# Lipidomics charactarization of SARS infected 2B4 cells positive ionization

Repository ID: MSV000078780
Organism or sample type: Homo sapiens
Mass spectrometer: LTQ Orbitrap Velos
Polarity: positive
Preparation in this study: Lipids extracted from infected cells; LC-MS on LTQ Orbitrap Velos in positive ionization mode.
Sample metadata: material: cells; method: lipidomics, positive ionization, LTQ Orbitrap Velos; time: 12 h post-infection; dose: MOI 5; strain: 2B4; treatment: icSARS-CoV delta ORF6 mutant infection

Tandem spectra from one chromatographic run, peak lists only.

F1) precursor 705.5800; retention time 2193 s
#mz  RA
125.000  4
184.073  100
185.077  27
186.078  11

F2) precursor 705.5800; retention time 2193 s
#mz  RA
184.013  100
185.002  29
186.011  13
687.617  20

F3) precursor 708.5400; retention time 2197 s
#mz  RA
184.023  100
185.008  33
186.010  13
350.223  11
359.249  4
596.386  1
651.512  1
652.465  9
690.532  3

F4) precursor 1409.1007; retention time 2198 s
#mz  RA
685.695  2
703.612  70
704.627  9
705.665  8
706.572  80
707.307  3
717.604  4
720.702  9
886.782  4
887.737  4
888.931  10
889.674  100
890.550  1
1350.151  2

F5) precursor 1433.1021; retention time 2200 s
#mz  RA
685.618  2
703.613  63
704.534  1
717.670  2
726.588  1
730.553  87
731.438  1
744.600  9
833.715  2
895.750  1
913.641  100
914.866  2
1374.306  2

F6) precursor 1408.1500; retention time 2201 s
#mz  RA
367.136  2
685.643  2
686.583  3
687.620  2
703.610  51
704.627  100
705.609  51
717.649  2
718.709  6
719.643  4
886.681  25
887.677  66
888.713  52
1390.354  2

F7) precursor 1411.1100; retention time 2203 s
#mz  RA
703.577  38
704.630  66
705.627  32
706.574  53
707.581  72
708.638  40
718.700  4
719.703  3
720.683  9
721.617  8
722.715  4
889.672  45
890.691  100
891.653  75

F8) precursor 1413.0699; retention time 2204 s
#mz  RA
704.612  2
705.744  4
706.563  96
707.546  100
708.593  4
709.573  2
720.570  14
721.581  16
889.693  4
890.676  9
891.881  4
892.686  3
893.730  3
1354.089  7

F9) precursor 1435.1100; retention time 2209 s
#mz  RA
685.605  3
703.587  65
704.675  5
717.728  3
730.687  3
731.602  6
732.586  80
746.593  9
856.635  2
886.699  2
913.680  3
914.724  11
915.664  100
1376.155  3

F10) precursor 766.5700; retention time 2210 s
#mz  RA
184.006  65
184.938  2
583.482  2
623.536  8
624.572  12
625.547  100
626.241  2
707.519  6
749.530  2

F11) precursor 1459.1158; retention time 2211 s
#mz  RA
685.692  2
703.614  61
707.630  1
717.645  4
753.606  1
756.601  84
757.539  1
770.654  12
841.810  1
859.710  2
880.529  2
886.769  2
939.665  100
940.818  2

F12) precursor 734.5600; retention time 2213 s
#mz  RA
184.027  100
185.009  28
186.046  10
340.009  2
359.293  4
376.344  9
377.334  2
716.565  2

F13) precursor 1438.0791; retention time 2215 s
#mz  RA
704.658  5
705.772  5
706.609  89
720.603  14
732.608  100
733.629  6
734.692  9
746.579  16
889.662  5
915.707  6
916.804  5
917.688  9
918.640  5
1379.123  6

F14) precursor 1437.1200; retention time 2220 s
#mz  RA
703.616  43
704.617  76
705.616  39
706.591  11
707.682  11
730.625  8
731.621  15
732.569  52
733.598  82
734.619  67
747.694  7
915.655  48
916.666  100
917.755  98

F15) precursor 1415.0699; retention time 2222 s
#mz  RA
706.560  44
707.589  98
708.582  100
709.589  45
720.594  5
721.595  13
722.678  14
723.740  7
792.727  2
889.805  2
890.690  5
891.658  7
892.688  5
1356.181  7

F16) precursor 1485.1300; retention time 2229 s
#mz  RA
703.617  61
704.756  5
705.619  3
752.602  3
779.702  3
780.655  3
781.636  9
782.637  99
796.716  8
963.718  5
964.806  10
965.725  100
966.582  4
1426.159  3

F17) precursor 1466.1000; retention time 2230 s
#mz  RA
706.668  6
708.629  2
732.626  63
733.629  100
734.646  64
746.654  7
747.642  15
748.656  9
759.618  3
760.685  8
915.792  2
916.707  6
917.741  5
1407.145  8

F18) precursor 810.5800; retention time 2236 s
#mz  RA
104.107  1
125.000  2
184.073  100
185.077  24
186.077  18
187.080  3
207.997  2

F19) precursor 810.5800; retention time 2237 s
#mz  RA
184.023  100
185.040  27
186.045  22
187.038  2
537.565  1
625.606  24
630.779  3
669.620  7
725.604  14
728.657  5
750.728  3
792.069  2
792.788  9
793.703  4

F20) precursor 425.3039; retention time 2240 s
#mz  RA
165.062  3
175.121  8
203.120  37
204.113  4
221.115  3
233.151  6
243.107  3
257.098  28
311.217  2
313.159  19
368.296  4
369.266  100
397.320  3
407.314  5

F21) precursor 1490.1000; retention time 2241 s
#mz  RA
707.597  5
732.614  97
733.681  8
734.694  4
746.635  13
757.675  6
758.634  100
772.641  14
782.655  4
783.632  7
784.655  5
915.666  6
941.703  5
1431.221  6

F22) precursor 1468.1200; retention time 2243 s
#mz  RA
703.610  23
704.601  22
732.646  24
733.610  67
734.603  100
735.603  76
736.596  25
748.636  14
749.580  10
764.591  34
765.579  35
918.765  8
947.665  29
948.649  38

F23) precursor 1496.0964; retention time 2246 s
#mz  RA
524.353  2
706.666  4
732.582  84
733.485  2
746.676  13
764.593  100
765.509  2
778.678  12
790.720  5
817.861  1
915.769  6
947.752  6
1437.148  7

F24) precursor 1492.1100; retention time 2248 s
#mz  RA
732.609  70
733.587  96
734.615  55
746.693  10
747.642  14
748.654  8
758.622  60
759.631  100
760.632  79
772.796  7
773.634  14
774.659  10
942.684  8
1433.092  12

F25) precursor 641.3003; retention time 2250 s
#mz  RA
249.257  4
267.226  72
267.857  3
340.003  21
419.320  2
420.267  2
476.295  2
528.333  4
529.268  2
583.422  5
584.389  44
585.401  22
622.865  2
624.269  100

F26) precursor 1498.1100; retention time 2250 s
#mz  RA
732.668  65
733.600  78
734.613  50
746.732  12
747.706  11
764.664  54
765.612  100
766.644  95
779.657  14
780.696  15
792.640  8
949.747  7
977.753  8
1439.168  16

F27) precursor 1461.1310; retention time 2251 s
#mz  RA
685.822  2
703.644  48
717.732  2
728.686  3
729.639  8
732.650  6
754.602  3
755.636  3
758.642  76
772.704  8
882.720  2
915.648  7
941.685  100
942.688  2

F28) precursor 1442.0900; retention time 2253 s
#mz  RA
172.867  1
184.073  100
185.077  25
186.078  11
253.094  2
257.093  1
328.839  1
344.117  1
351.370  1
359.036  2
551.745  1
918.305  2
1133.945  1
1305.714  1

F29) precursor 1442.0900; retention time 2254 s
#mz  RA
706.609  20
707.587  67
708.607  100
709.631  65
710.666  21
723.653  13
732.676  25
733.633  75
734.635  90
735.705  83
736.712  34
747.742  14
748.731  16
1383.189  18

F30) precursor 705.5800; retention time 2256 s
#mz  RA
125.000  3
154.866  1
164.858  1
184.073  100
185.077  29
186.078  11
215.956  1
268.701  1
412.187  1
423.197  1
439.371  1
480.853  1
699.260  1

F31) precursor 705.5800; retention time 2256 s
#mz  RA
166.211  1
184.068  100
185.034  30
186.073  13
687.659  17

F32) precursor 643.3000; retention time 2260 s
#mz  RA
249.269  1
251.174  1
267.279  34
268.227  14
269.268  18
309.298  2
340.056  8
341.025  5
342.086  11
586.566  3
587.471  2
624.650  2
626.169  100
626.803  2

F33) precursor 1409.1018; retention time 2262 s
#mz  RA
685.576  2
703.640  64
704.615  3
705.688  4
706.573  73
707.228  4
717.705  3
720.644  9
732.617  3
733.658  2
830.598  2
889.639  100
890.686  2
1350.185  2

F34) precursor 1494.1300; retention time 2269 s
#mz  RA
732.632  33
733.604  76
734.615  87
735.607  52
736.660  17
748.687  12
758.654  24
759.629  67
760.643  100
761.636  86
762.661  40
774.648  12
775.655  16
1435.169  14

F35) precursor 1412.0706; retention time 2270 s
#mz  RA
679.635  3
680.673  4
681.785  2
706.593  89
707.588  100
708.601  5
720.637  17
721.644  17
734.644  1
889.655  5
890.757  7
891.657  2
892.695  1
1354.082  6

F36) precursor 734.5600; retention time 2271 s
#mz  RA
184.048  100
185.014  32
186.033  14

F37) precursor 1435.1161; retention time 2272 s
#mz  RA
685.680  1
702.616  1
703.653  61
717.605  3
732.598  86
733.600  2
746.618  8
835.826  2
856.594  1
886.790  2
889.769  2
915.677  100
916.703  2
1376.260  2

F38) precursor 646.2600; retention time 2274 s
#mz  RA
269.227  22
270.318  14
281.277  44
308.318  10
311.330  9
364.334  14
589.487  36
590.445  15
611.510  9
627.520  16
628.410  100
629.322  78
636.832  12
637.689  14

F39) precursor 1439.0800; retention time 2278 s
#mz  RA
706.630  89
707.626  85
720.708  14
721.740  14
732.657  85
733.637  100
734.810  3
746.681  16
747.683  12
889.624  4
890.817  4
916.104  4
916.809  5
1380.248  10

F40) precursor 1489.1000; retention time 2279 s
#mz  RA
706.558  75
707.589  69
720.640  11
721.656  9
732.671  6
733.648  6
756.771  6
757.709  6
782.666  95
783.653  100
796.690  9
797.665  14
966.806  7
1430.044  11

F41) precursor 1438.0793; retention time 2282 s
#mz  RA
704.585  2
705.761  3
706.586  85
707.535  2
720.594  14
732.600  100
733.666  2
734.674  2
746.637  16
889.694  4
915.695  5
916.708  2
917.708  3
1379.171  7

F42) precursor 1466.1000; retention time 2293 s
#mz  RA
706.544  2
707.585  4
732.593  60
733.626  100
734.604  56
746.750  9
747.724  13
748.639  9
758.676  3
759.609  3
760.690  4
916.770  8
917.709  3
1407.224  4

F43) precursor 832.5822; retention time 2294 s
#mz  RA
184.010  100
184.815  2
504.318  1
522.404  2
550.460  1
633.674  1
647.726  2
648.647  5
649.526  2
771.579  3
772.544  35
773.553  14
814.627  1

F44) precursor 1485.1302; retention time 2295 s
#mz  RA
685.698  3
702.708  3
703.654  58
717.769  3
732.690  3
733.632  3
752.577  3
753.739  5
782.664  86
783.628  5
796.638  10
965.720  100
966.635  3
1426.264  3

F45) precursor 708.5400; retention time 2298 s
#mz  RA
124.999  5
184.073  100
185.077  28
186.077  12

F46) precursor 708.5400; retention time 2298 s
#mz  RA
184.019  100
185.013  31
186.032  15
652.427  4

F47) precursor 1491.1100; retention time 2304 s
#mz  RA
732.601  88
733.585  93
746.681  10
747.687  12
758.642  99
759.627  100
772.720  17
773.724  14
784.711  3
915.737  5
916.773  5
941.732  6
942.791  5
1432.204  9

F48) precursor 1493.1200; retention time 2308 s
#mz  RA
732.595  54
733.690  97
734.594  94
735.599  33
747.641  14
748.617  16
758.625  39
759.648  91
760.620  100
761.639  43
773.735  13
774.708  15
775.669  12
1434.254  13

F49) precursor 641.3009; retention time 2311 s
#mz  RA
249.270  3
267.227  76
339.992  24
623.514  11
624.292  100

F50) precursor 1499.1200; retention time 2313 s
#mz  RA
717.665  6
732.576  48
733.591  53
746.684  8
747.656  9
766.588  94
767.593  100
780.588  12
781.660  9
792.729  7
793.731  7
916.736  10
950.735  7
1440.046  11

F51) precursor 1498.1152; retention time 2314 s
#mz  RA
706.649  3
716.632  6
732.596  53
733.487  2
740.620  5
746.708  12
758.698  3
766.599  100
780.666  11
782.659  3
792.675  8
915.649  6
949.793  4
1439.291  5

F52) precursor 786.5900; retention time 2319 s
#mz  RA
125.000  2
164.008  1
184.073  100
185.077  21
186.077  11
645.487  2

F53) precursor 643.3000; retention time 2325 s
#mz  RA
267.216  40
268.245  10
269.315  11
340.076  6
341.015  5
342.050  11
475.416  4
513.448  3
531.442  8
583.611  2
586.684  7
587.606  4
624.290  2
626.243  100

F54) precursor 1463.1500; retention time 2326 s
#mz  RA
703.643  1
704.801  3
705.654  53
706.508  2
719.730  3
758.599  100
759.504  4
772.681  8
861.834  1
888.853  2
941.689  89
942.714  4
943.748  1
1404.151  1

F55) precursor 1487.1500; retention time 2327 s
#mz  RA
703.712  3
704.780  3
705.653  63
719.674  3
758.684  3
781.703  3
782.625  100
783.650  4
784.637  7
796.666  9
888.750  3
965.702  96
966.654  4
967.764  6

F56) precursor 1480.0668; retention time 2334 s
#mz  RA
720.599  62
721.597  79
722.597  57
732.671  12
733.666  12
734.723  12
735.672  14
747.743  12
758.605  61
759.654  100
760.698  60
772.706  11
773.712  13
1421.298  17

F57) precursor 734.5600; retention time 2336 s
#mz  RA
184.023  100
185.016  29
186.025  11
350.248  4
385.271  2
716.542  1

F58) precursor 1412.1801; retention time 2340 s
#mz  RA
705.671  55
706.652  100
707.663  57
719.733  1
720.741  5
721.744  4
888.742  16
889.738  47
890.733  48

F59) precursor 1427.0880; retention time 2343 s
#mz  RA
693.616  4
705.718  65
706.698  100
707.673  23
720.658  82
721.648  81
722.658  84
734.594  6
735.698  15
736.721  26
889.879  24
903.848  26
904.899  86
905.927  64

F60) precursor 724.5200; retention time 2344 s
#mz  RA
266.287  2
267.270  2
359.269  17
360.279  34
361.271  23
364.277  69
365.273  100
366.263  53
366.883  2
583.561  6
612.366  2
648.549  2
668.423  14
706.575  35
